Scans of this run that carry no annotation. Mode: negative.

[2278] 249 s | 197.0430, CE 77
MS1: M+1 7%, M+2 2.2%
|| Mass || Abund ||
|| 45.9935 || 3 ||
|| 61.9884 || 100 ||
|| 76.9702 || 4 ||
|| 85.0409 || 1 ||
|| 126.0562 || 3 ||
|| 134.0478 || 2 ||
|| 134.8655 || 8 ||
|| 138.9115 || 1 ||
|| 154.9475 || 2 ||
|| 178.9840 || 8 ||

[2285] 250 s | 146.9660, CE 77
|| Mass || Abund ||
|| 45.9935 || 3 ||
|| 61.9884 || 100 ||
|| 146.9661 || 1 ||

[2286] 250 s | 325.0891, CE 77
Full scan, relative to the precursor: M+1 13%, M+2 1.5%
|| Mass || Abund ||
|| 61.9884 || 100 ||

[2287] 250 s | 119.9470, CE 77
|| Mass || Abund ||
|| 45.9935 || 3 ||
|| 59.8920 || 1 ||
|| 61.9884 || 100 ||
|| 79.9575 || 5 ||
|| 119.9471 || 7 ||

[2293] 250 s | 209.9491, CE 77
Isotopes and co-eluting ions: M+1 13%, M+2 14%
|| Mass || Abund ||
|| 61.9884 || 100 ||
|| 78.9591 || 1 ||
|| 152.9961 || 2 ||
|| 209.9491 || 26 ||

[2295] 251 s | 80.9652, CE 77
|| Mass || Abund ||
|| 63.9625 || 1 ||
|| 80.9652 || 100 ||

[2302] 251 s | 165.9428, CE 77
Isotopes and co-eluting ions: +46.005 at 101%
|| Mass || Abund ||
|| 41.9985 || 5 ||
|| 61.9884 || 100 ||
|| 66.0818 || 3 ||
|| 80.9653 || 5 ||
|| 97.0406 || 3 ||
|| 101.9809 || 34 ||
|| 108.0458 || 3 ||
|| 136.0168 || 7 ||
|| 138.0566 || 4 ||
|| 139.0516 || 3 ||

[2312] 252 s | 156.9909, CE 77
|| Mass || Abund ||
|| 57.9758 || 2 ||
|| 59.0139 || 100 ||
|| 61.9885 || 5 ||
|| 112.9226 || 39 ||

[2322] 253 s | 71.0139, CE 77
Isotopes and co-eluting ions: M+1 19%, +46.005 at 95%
|| Mass || Abund ||
|| 40.0945 || 3 ||
|| 40.9287 || 3 ||
|| 41.0033 || 15 ||
|| 42.9908 || 2 ||
|| 43.0189 || 4 ||
|| 44.7589 || 3 ||
|| 44.9982 || 3 ||
|| 47.1395 || 3 ||
|| 60.0239 || 2 ||
|| 71.0139 || 100 ||

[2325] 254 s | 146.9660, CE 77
|| Mass || Abund ||
|| 45.9935 || 4 ||
|| 61.9884 || 100 ||
|| 146.9660 || 1 ||

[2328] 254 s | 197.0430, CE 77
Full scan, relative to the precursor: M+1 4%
|| Mass || Abund ||
|| 45.9936 || 4 ||
|| 61.9884 || 100 ||
|| 76.9700 || 7 ||
|| 85.0409 || 2 ||
|| 126.0563 || 5 ||
|| 127.1531 || 1 ||
|| 134.8654 || 12 ||
|| 154.9478 || 2 ||
|| 178.9836 || 10 ||
|| 181.0390 || 2 ||

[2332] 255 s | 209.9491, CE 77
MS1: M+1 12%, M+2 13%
|| Mass || Abund ||
|| 61.9884 || 100 ||
|| 78.9590 || 2 ||
|| 152.9959 || 3 ||
|| 209.9490 || 29 ||

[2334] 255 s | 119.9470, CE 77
|| Mass || Abund ||
|| 45.9935 || 4 ||
|| 61.9884 || 100 ||
|| 79.9574 || 3 ||
|| 119.9471 || 7 ||

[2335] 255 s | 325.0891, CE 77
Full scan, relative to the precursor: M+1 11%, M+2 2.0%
|| Mass || Abund ||
|| 61.9883 || 100 ||
|| 135.0313 || 2 ||
|| 267.0738 || 3 ||

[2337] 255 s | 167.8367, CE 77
|| Mass || Abund ||
|| 89.0690 || 3 ||
|| 132.8680 || 100 ||
|| 148.8457 || 4 ||
|| 167.8361 || 21 ||

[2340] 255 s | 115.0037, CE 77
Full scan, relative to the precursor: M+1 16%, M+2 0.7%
|| Mass || Abund ||
|| 41.0033 || 12 ||
|| 43.0189 || 8 ||
|| 44.9982 || 8 ||
|| 53.0033 || 1 ||
|| 59.0138 || 2 ||
|| 71.0139 || 100 ||
|| 71.0503 || 1 ||
|| 72.0172 || 2 ||
|| 87.0088 || 4 ||
|| 115.0038 || 42 ||

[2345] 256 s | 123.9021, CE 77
|| Mass || Abund ||
|| 41.9986 || 4 ||
|| 61.9884 || 2 ||
|| 79.9576 || 3 ||
|| 94.0300 || 2 ||
|| 110.9151 || 2 ||
|| 120.9435 || 2 ||
|| 123.9022 || 100 ||

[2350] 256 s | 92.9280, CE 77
|| Mass || Abund ||
|| 54.0115 || 8 ||
|| 61.0885 || 6 ||
|| 65.0147 || 8 ||
|| 78.0784 || 7 ||
|| 92.9280 || 100 ||

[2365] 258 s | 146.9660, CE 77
|| Mass || Abund ||
|| 45.9935 || 3 ||
|| 61.9884 || 100 ||
|| 146.9661 || 1 ||

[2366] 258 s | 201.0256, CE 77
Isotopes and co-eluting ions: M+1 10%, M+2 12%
|| Mass || Abund ||
|| 59.0138 || 100 ||
|| 61.9883 || 5 ||
|| 157.0357 || 7 ||
|| 159.0149 || 2 ||
|| 201.0254 || 10 ||

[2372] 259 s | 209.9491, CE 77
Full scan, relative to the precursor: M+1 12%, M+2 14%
|| Mass || Abund ||
|| 61.9884 || 100 ||
|| 209.9490 || 28 ||

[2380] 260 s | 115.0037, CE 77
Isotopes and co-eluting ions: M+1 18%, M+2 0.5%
|| Mass || Abund ||
|| 41.0033 || 9 ||
|| 43.0189 || 8 ||
|| 44.9982 || 9 ||
|| 53.0033 || 1 ||
|| 71.0139 || 100 ||
|| 72.0172 || 1 ||
|| 87.0088 || 4 ||
|| 115.0038 || 37 ||

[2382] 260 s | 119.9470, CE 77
|| Mass || Abund ||
|| 45.9935 || 2 ||
|| 61.9884 || 100 ||
|| 79.9574 || 2 ||
|| 119.9472 || 6 ||

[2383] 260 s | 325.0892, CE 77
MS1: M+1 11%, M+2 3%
|| Mass || Abund ||
|| 61.9884 || 100 ||
|| 65.9987 || 2 ||
|| 79.9574 || 9 ||
|| 92.0256 || 2 ||
|| 106.9809 || 2 ||
|| 124.0076 || 4 ||
|| 135.0313 || 22 ||
|| 195.0450 || 2 ||
|| 223.0399 || 3 ||
|| 267.0736 || 24 ||

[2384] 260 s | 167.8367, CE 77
|| Mass || Abund ||
|| 47.0582 || 3 ||
|| 74.0728 || 3 ||
|| 121.9801 || 3 ||
|| 132.8680 || 100 ||
|| 167.8358 || 19 ||

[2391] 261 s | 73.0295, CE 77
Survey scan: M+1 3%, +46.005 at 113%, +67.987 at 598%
|| Mass || Abund ||
|| 44.9982 || 4 ||
|| 73.0295 || 100 ||

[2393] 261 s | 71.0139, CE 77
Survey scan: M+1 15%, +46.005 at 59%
|| Mass || Abund ||
|| 41.0033 || 20 ||
|| 43.0189 || 7 ||
|| 44.0142 || 4 ||
|| 44.9982 || 6 ||
|| 57.7120 || 3 ||
|| 64.6352 || 3 ||
|| 71.0139 || 100 ||

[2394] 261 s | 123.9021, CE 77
|| Mass || Abund ||
|| 41.9986 || 4 ||
|| 61.9884 || 3 ||
|| 94.0297 || 3 ||
|| 123.9022 || 100 ||

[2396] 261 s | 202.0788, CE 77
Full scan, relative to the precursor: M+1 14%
|| Mass || Abund ||
|| 59.0139 || 100 ||
|| 61.0862 || 2 ||
|| 61.9884 || 17 ||
|| 63.8990 || 2 ||
|| 152.8580 || 2 ||
|| 159.0333 || 4 ||
|| 161.0970 || 2 ||
|| 174.9923 || 5 ||

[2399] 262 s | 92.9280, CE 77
|| Mass || Abund ||
|| 42.4636 || 14 ||
|| 42.5859 || 16 ||
|| 44.3563 || 12 ||
|| 46.2465 || 14 ||
|| 56.3946 || 14 ||
|| 64.6631 || 14 ||
|| 65.0146 || 18 ||
|| 70.6686 || 14 ||
|| 71.6478 || 14 ||
|| 92.9280 || 100 ||

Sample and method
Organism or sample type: Mus musculus
Instrument: Thermo orbitrap exploris 240
Study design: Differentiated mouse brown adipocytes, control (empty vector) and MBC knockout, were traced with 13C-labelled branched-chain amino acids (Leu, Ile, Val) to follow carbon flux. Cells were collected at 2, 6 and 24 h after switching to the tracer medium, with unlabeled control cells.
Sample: treatment: 13C-labelled BCAA (Leu, Ile, Val) tracer; genotype: control (empty vector); material: differentiated brown adipocytes; time: 2 h; chromatography: HILIC; ACQUITY UPLC BEH Amide (100 × 2.1mm, 1.7um)
Study: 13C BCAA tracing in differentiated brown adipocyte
